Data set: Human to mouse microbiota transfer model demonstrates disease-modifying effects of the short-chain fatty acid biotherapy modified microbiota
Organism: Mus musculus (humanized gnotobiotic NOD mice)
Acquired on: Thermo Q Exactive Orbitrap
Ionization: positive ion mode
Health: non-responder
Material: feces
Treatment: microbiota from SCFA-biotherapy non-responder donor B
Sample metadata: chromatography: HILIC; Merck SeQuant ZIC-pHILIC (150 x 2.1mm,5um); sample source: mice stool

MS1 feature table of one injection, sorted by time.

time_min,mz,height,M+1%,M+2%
5.43,339.1555,1.7e6,-,-
5.43,363.1555,1.6e6,-,-
5.43,242.1140,1.6e6,-,-
5.43,393.1672,1.4e6,-,-
5.43,296.1487,1.3e6,-,-
5.43,266.1389,1.3e6,-,-
5.43,405.1676,1.2e6,-,-
5.43,305.1499,1.2e6,-,-
5.43,272.1610,1.1e6,-,-
5.43,242.1391,1.1e6,-,-
5.43,319.1272,1.1e6,-,-
5.44,273.1814,3.0e6,-,-
5.44,366.1549,2.0e6,-,-
5.44,278.1023,1.8e6,-,-
5.44,338.1596,1.8e6,-,-
5.44,246.0976,1.5e6,-,-
5.44,298.1475,1.4e6,-,-
5.44,407.1824,1.3e6,-,-
5.44,378.1185,1.3e6,-,-
5.44,384.1644,1.3e6,-,-
5.44,171.0656,1.3e6,-,-
5.44,250.1077,1.2e6,-,-
5.44,327.1078,1.2e6,-,-
5.44,346.1485,1.1e6,-,-
5.46,239.1391,3.0e6,-,-
5.46,190.1078,2.9e6,-,-
5.46,210.1129,2.7e6,-,-
5.46,292.1180,2.3e6,-,-
5.46,294.1334,1.8e6,-,-
5.46,261.1450,1.7e6,-,-
5.46,334.1289,1.6e6,-,-
5.46,240.0870,1.6e6,-,-
5.46,381.1659,1.1e6,-,-
5.46,304.1030,9.8e5,-,-
5.47,322.1272,3.1e6,-,-
5.47,297.1813,2.3e6,-,-
5.47,265.1185,2.1e6,-,-
5.47,423.1784,1.7e6,-,-
5.47,212.1497,1.6e6,-,-
5.47,296.1619,1.5e6,-,-
5.47,382.1978,1.3e6,-,-
5.47,451.1790,1.3e6,-,-
5.47,356.1703,1.2e6,-,-
5.49,255.0868,3.8e6,-,-
5.49,241.0711,2.7e6,-,-
5.49,336.1434,2.3e6,-,-
5.49,308.1486,2.0e6,-,-
5.49,400.1389,1.6e6,-,-
5.49,277.1185,1.5e6,-,-
5.49,254.1141,1.1e6,-,-
5.49,346.1287,9.9e5,-,-
5.49,412.1611,9.8e5,-,-
5.50,238.0714,4.1e6,-,-
5.50,280.1179,2.3e6,-,-
5.50,298.1282,2.0e6,-,-
5.50,295.1293,1.4e6,-,-
5.50,259.0966,1.3e6,-,-
5.50,186.1129,1.2e6,-,-
5.50,368.1707,1.1e6,-,-
5.50,428.1555,1.1e6,-,-
5.50,264.1232,1.1e6,-,-
5.50,229.1818,1.1e6,-,-
5.52,193.1228,3.8e6,-,-
5.52,246.1703,3.0e6,-,-
5.52,269.1137,1.6e6,-,-
5.52,116.0708,1.3e6,-,-
5.52,325.1390,1.2e6,-,-
5.52,329.1148,1.2e6,-,-
5.53,272.1126,5.0e6,-,-
5.53,352.1381,3.9e6,-,-
5.53,310.1284,3.5e6,-,-
5.53,409.1663,2.2e6,-,-
5.53,304.1876,1.7e6,-,-
5.53,314.1230,1.5e6,-,-
5.53,235.1697,1.5e6,-,-
5.53,309.1576,1.4e6,-,-
5.53,397.1707,1.3e6,-,-
5.53,396.1655,1.2e6,-,-
5.53,258.0974,1.1e6,-,-
5.53,475.3776,1.1e6,-,-
5.53,414.1384,1.1e6,-,-
5.55,325.0919,3.2e6,-,-
5.55,226.1078,2.9e6,-,-
5.55,237.1238,2.8e6,-,-
5.55,364.1385,2.6e6,-,-
5.55,238.1077,2.5e6,-,-
5.55,328.1387,2.0e6,-,-
5.55,265.0973,2.0e6,-,-
5.55,196.0973,1.9e6,-,-
5.55,320.1128,1.9e6,-,-
5.55,270.1339,1.6e6,-,-
5.55,361.1401,1.4e6,-,-
5.55,332.1134,1.2e6,-,-
5.55,302.1229,1.2e6,-,-
5.55,379.1024,1.1e6,-,-
5.55,271.1121,1.1e6,-,-
5.55,330.1536,1.0e6,-,-
5.56,253.1803,1.6e6,-,-
5.56,343.1597,1.5e6,-,-
5.56,201.0763,1.4e6,-,-
5.56,379.1513,1.3e6,-,-
5.56,214.1188,1.3e6,-,-
5.56,356.1338,1.0e6,-,-
5.58,271.0610,3.6e6,-,-
5.58,338.1222,2.8e6,-,-
5.58,263.1030,1.6e6,-,-
5.58,316.1385,1.5e6,-,-
5.59,368.1335,1.2e6,-,-
5.61,324.1078,1.5e6,-,-
5.61,417.2023,1.1e6,-,-
5.62,254.1503,1.7e6,-,-
5.62,365.1441,1.4e6,-,-
5.62,234.1530,1.1e6,-,-
5.64,256.1182,2.8e6,-,-
5.64,243.1343,1.9e6,-,-
5.64,367.1504,1.7e6,-,-
5.64,331.1982,1.4e6,-,-
5.64,231.1343,1.3e6,-,-
5.65,267.1341,3.1e6,-,-
5.65,258.1340,3.0e6,-,-
5.65,306.1916,1.3e6,-,-
5.67,228.0870,1.6e6,-,-
5.67,398.1443,1.3e6,-,-
5.67,296.1614,1.1e6,-,-
5.67,290.1717,1.1e6,-,-
5.67,258.0787,1.0e6,-,-
5.67,344.1324,1.0e6,-,-
5.68,219.0869,4.4e6,-,-
5.68,397.1133,2.9e6,-,-
5.68,458.3717,2.5e6,-,-
5.68,184.0973,1.7e6,-,-
5.68,285.1452,1.1e6,-,-
5.68,314.1588,1.0e6,-,-
5.68,207.0657,1.0e6,-,-
5.68,289.1647,1.0e6,-,-
5.70,192.0694,2.7e6,-,-
5.70,282.0969,1.6e6,-,-
5.70,437.3418,1.3e6,-,-
5.70,468.1869,1.3e6,-,-
5.70,174.1129,1.2e6,-,-
5.70,304.1386,1.1e6,-,-
5.70,276.1448,1.1e6,-,-
5.72,236.1124,1.1e6,-,-
5.73,268.1178,2.6e6,-,-
5.73,296.1129,2.5e6,-,-
5.73,491.3732,2.3e6,-,-
5.73,304.1186,1.1e6,-,-
5.75,248.0922,3.5e6,-,-
5.75,442.3767,3.0e6,-,-
5.75,266.1023,2.7e6,-,-
5.75,222.0770,1.8e6,-,-
5.75,326.1233,1.8e6,-,-
5.75,262.1653,1.5e6,-,-
5.75,284.1257,1.4e6,-,-
5.75,199.0607,1.3e6,-,-
5.75,269.1616,1.1e6,-,-
5.75,459.3820,1.1e6,-,-
5.76,308.1126,2.2e6,-,-
5.76,214.1078,2.2e6,-,-
5.76,255.1334,1.9e6,-,-
5.76,508.4003,1.7e6,-,-
5.76,228.1233,1.5e6,-,-
5.76,381.1382,1.5e6,-,-
5.76,474.3664,1.5e6,-,-
5.76,144.0658,1.4e6,-,-
5.76,133.1014,1.3e6,-,-
5.76,198.1130,1.2e6,-,-
5.76,250.1915,1.0e6,-,-
5.78,171.1131,2.5e6,-,-
5.78,271.1297,1.8e6,-,-
5.78,260.1133,1.5e6,-,-
5.78,251.1029,1.4e6,-,-
5.78,132.1021,1.0e6,-,-
5.78,192.0872,9.8e5,-,-
5.79,235.1080,4.4e6,-,-
5.79,340.1387,2.3e6,-,-
5.79,252.0870,2.0e6,-,-
5.79,204.1430,1.5e6,-,-
5.79,264.0866,1.1e6,-,-
5.79,287.1610,1.0e6,-,-
5.79,217.0641,1.0e6,-,-
5.81,225.0763,2.2e6,-,-
5.81,224.0921,1.6e6,-,-
5.81,210.0765,1.5e6,-,-
5.81,104.0707,1.4e6,-,-
5.81,255.0378,1.2e6,-,-
5.81,378.1545,1.1e6,-,-
5.81,100.0682,1.1e6,-,-
5.81,325.1544,1.0e6,-,-
5.81,258.0973,1.0e6,-,-
5.81,283.1657,1.0e6,-,-
5.82,194.0818,2.2e6,-,-
5.82,284.1124,1.6e6,-,-
5.82,360.1651,1.1e6,-,-
5.84,242.1026,1.9e6,-,-
5.85,283.1411,4.9e6,-,-
5.85,473.2138,2.2e6,-,-
5.85,206.0821,1.1e6,-,-
5.85,375.1763,1.0e6,-,-
5.85,256.1297,1.0e6,-,-
5.87,233.1499,5.1e6,-,-
5.87,229.1549,3.2e6,-,-
5.87,326.1587,2.3e6,-,-
5.87,156.0658,1.4e6,-,-
5.87,166.0866,1.4e6,-,-
5.87,165.0549,1.3e6,-,-
5.87,152.0709,1.3e6,-,-
5.87,226.0822,1.1e6,-,-
5.88,270.0975,3.3e6,-,-
5.88,354.1548,2.0e6,-,-
5.88,100.0826,1.1e6,-,-
5.88,176.0922,1.1e6,-,-
5.88,128.0708,1.0e6,-,-
5.88,211.1081,1.0e6,-,-
5.88,247.1290,9.9e5,-,-
5.90,351.1695,9.9e5,-,-
5.91,170.0815,1.7e6,-,-
5.91,234.0769,1.5e6,-,-
5.91,300.1439,1.3e6,-,-
5.91,198.0767,1.3e6,-,-
5.91,192.1388,1.3e6,-,-
5.93,257.0714,3.3e6,-,-
5.93,374.1444,1.1e6,-,-
5.94,183.0657,1.2e6,-,-
5.94,262.1075,1.0e6,-,-
5.96,324.1435,3.4e6,-,-
5.96,232.1184,1.8e6,-,-
5.96,141.1137,1.6e6,-,-
5.97,271.1123,1.4e6,-,-
5.97,241.1185,1.4e6,-,-
5.97,100.0821,1.3e6,-,-
5.97,253.1184,1.0e6,-,-
5.99,243.0869,4.2e6,-,-
5.99,186.0766,2.3e6,-,-
5.99,370.1494,2.2e6,-,-
5.99,274.1288,1.4e6,-,-
5.99,134.0814,1.2e6,-,-
5.99,169.0975,1.1e6,-,-
6.00,174.0765,2.3e6,-,-
6.00,216.1235,1.6e6,-,-
6.00,334.0899,1.4e6,-,-
6.00,428.1556,1.3e6,-,-
6.00,459.3815,1.1e6,-,-
6.02,235.0605,2.5e6,-,-
6.02,158.0815,2.4e6,-,-
6.02,309.1444,1.4e6,-,-
6.02,312.1439,1.4e6,-,-
6.02,218.0928,1.0e6,-,-
6.03,225.1234,3.0e6,-,-
6.03,252.1233,1.8e6,-,-
6.03,130.0865,1.7e6,-,-
6.03,188.0922,1.5e6,-,-
6.03,392.1504,1.4e6,-,-
6.03,383.1533,1.2e6,-,-
6.03,100.0690,1.2e6,-,-
6.03,168.1135,1.2e6,-,-
6.05,294.0970,3.4e6,-,-
6.05,276.1084,2.0e6,-,-
6.05,271.0507,9.9e5,-,-
6.06,140.0709,1.4e6,-,-
6.06,255.0377,1.3e6,-,-
6.06,300.1574,9.8e5,-,-
6.08,408.1654,4.4e6,-,-
6.08,100.0641,1.7e6,-,-
6.08,100.0853,1.4e6,-,-
6.08,315.1553,1.1e6,-,-
6.09,151.0968,2.8e6,-,-
6.09,189.0695,1.3e6,-,-
6.11,236.0924,2.3e6,-,-
6.14,266.1244,1.6e6,-,-
6.14,199.1083,1.4e6,-,-
6.15,281.0917,2.3e6,-,-
6.15,172.0972,1.6e6,-,-
6.15,100.0845,1.1e6,-,-
6.18,260.1608,2.0e6,-,-
6.22,382.1492,4.8e6,-,-
6.22,168.1234,1.3e6,-,-
6.23,309.0375,3.3e6,-,-
6.23,200.0923,2.7e6,-,-
6.23,286.1414,2.1e6,-,-
6.23,564.1409,1.4e6,-,-
6.25,213.0989,1.4e6,-,-
6.28,100.0651,1.6e6,-,-
6.28,255.0220,1.2e6,-,-
6.31,202.1079,1.3e6,-,-
6.31,100.0824,1.1e6,-,-
6.32,563.1376,4.3e6,-,-
6.32,227.1028,3.6e6,-,-
6.32,351.1681,1.1e6,-,-
6.35,271.0608,3.1e6,-,-
6.41,285.1570,1.4e6,-,-
6.43,100.0688,1.1e6,-,-
6.44,199.1447,5.0e6,-,-
6.47,130.1593,1.2e6,-,-
6.57,100.0690,1.1e6,-,-
6.58,231.1707,2.3e6,-,-
6.61,255.1022,1.0e6,-,-
6.64,240.0695,1.0e6,-,-
6.67,195.1232,3.5e6,-,-
6.73,155.0818,2.8e6,-,-
6.75,277.0475,1.2e6,-,-
6.75,564.1409,1.0e6,-,-
6.76,248.1140,1.8e6,-,-
6.78,294.0670,4.4e6,13,-
6.80,100.0871,1.2e6,-,-
6.84,100.0827,1.1e6,-,-
7.00,100.0704,1.0e6,-,-
7.03,124.0396,1.5e6,-,-
7.04,128.9537,1.3e6,-,-
7.12,276.1961,1.9e6,-,-
7.24,182.0799,2.2e6,-,-
7.30,119.0817,1.1e6,-,-
7.44,146.9807,1.3e6,-,-
7.44,594.3371,1.0e6,-,-
7.47,144.9825,2.8e6,-,-
7.48,195.1234,1.0e6,-,-
7.50,431.2778,1.3e6,37,-
7.50,456.3300,1.2e6,-,-
7.51,391.2852,1.5e6,-,-
7.51,623.2820,1.5e6,-,-
7.53,405.2174,2.3e6,24,-
7.53,249.1268,1.3e6,-,-
7.53,424.3071,1.3e6,-,-
7.54,630.2983,4.3e6,29,13
7.54,351.1549,3.6e6,-,-
7.54,362.2540,2.4e6,-,-
7.54,273.0853,1.7e6,-,-
7.54,325.0922,1.7e6,-,-
7.54,696.3966,1.5e6,-,-
7.54,329.1507,1.2e6,-,-
7.54,309.2069,1.1e6,-,-
7.56,392.2130,1.5e6,-,-
7.56,373.2461,1.2e6,-,-
7.56,291.1959,1.1e6,-,-
7.57,524.3724,4.9e6,27,-
7.57,239.1395,3.5e6,-,-
7.57,568.3412,3.3e6,30,-
7.57,245.1865,2.8e6,-,-
7.57,362.2180,1.3e6,-,-
7.57,369.1665,1.2e6,-,-
7.57,480.3464,1.1e6,-,-
7.57,238.0716,1.0e6,-,-
7.59,522.3562,5.0e6,-,-
7.59,520.3400,4.8e6,-,-
7.59,281.0924,3.8e6,-,-
7.59,701.4943,3.5e6,50,-
7.59,410.3269,2.7e6,-,-
7.59,651.3610,2.3e6,-,-
7.59,453.8465,1.8e6,-,-
7.59,482.3251,1.7e6,-,-
7.59,464.3131,1.1e6,-,-
7.60,395.0983,1.8e6,-,-
7.60,400.1391,1.5e6,-,-
7.60,282.0970,1.5e6,-,-
7.60,405.1660,1.5e6,-,-
7.60,436.1601,1.3e6,-,-
7.62,352.1378,4.8e6,-,-
7.62,235.1082,4.3e6,26,-
7.62,279.1355,3.2e6,-,-
7.62,317.1133,3.1e6,-,-
7.62,286.1283,2.3e6,-,-
7.62,504.2641,1.7e6,-,-
7.62,423.1775,1.5e6,-,-
7.62,334.1290,1.4e6,-,-
7.62,438.2987,1.4e6,-,-
7.62,243.0983,1.4e6,-,-
7.62,300.2906,1.4e6,-,-
7.62,393.1663,1.3e6,-,-
7.62,503.2267,1.3e6,-,-
7.62,165.0551,1.3e6,-,-
7.62,424.1611,1.1e6,-,-
7.62,480.3103,1.1e6,-,-
7.63,310.1291,4.5e6,-,-
7.63,266.1247,4.5e6,-,-
7.63,253.0712,4.4e6,-,-
7.63,322.1429,4.4e6,-,-
7.63,426.2621,4.1e6,-,-
7.63,268.1182,3.7e6,-,-
7.63,340.1383,3.6e6,-,-
7.63,338.1362,3.6e6,-,-
7.63,354.1549,3.5e6,-,-
7.63,168.1137,3.2e6,-,-
7.63,280.1180,3.1e6,-,-
7.63,482.3615,3.1e6,-,-
7.63,287.1398,3.0e6,-,-
7.63,450.1780,3.0e6,35,-
7.63,368.1705,2.9e6,-,-
7.63,155.0819,2.8e6,-,-
7.63,296.1493,2.7e6,-,-
7.63,364.1390,2.7e6,-,-
7.63,306.1341,2.1e6,-,-
7.63,304.1188,2.0e6,-,-
7.63,350.1243,1.9e6,-,-
7.63,316.3218,1.8e6,-,-
7.63,277.1187,1.8e6,-,-
7.63,363.1557,1.7e6,-,-
7.63,219.0869,1.7e6,-,-
7.63,307.1294,1.7e6,-,-
7.63,298.0965,1.7e6,-,-
7.63,337.1401,1.6e6,-,-
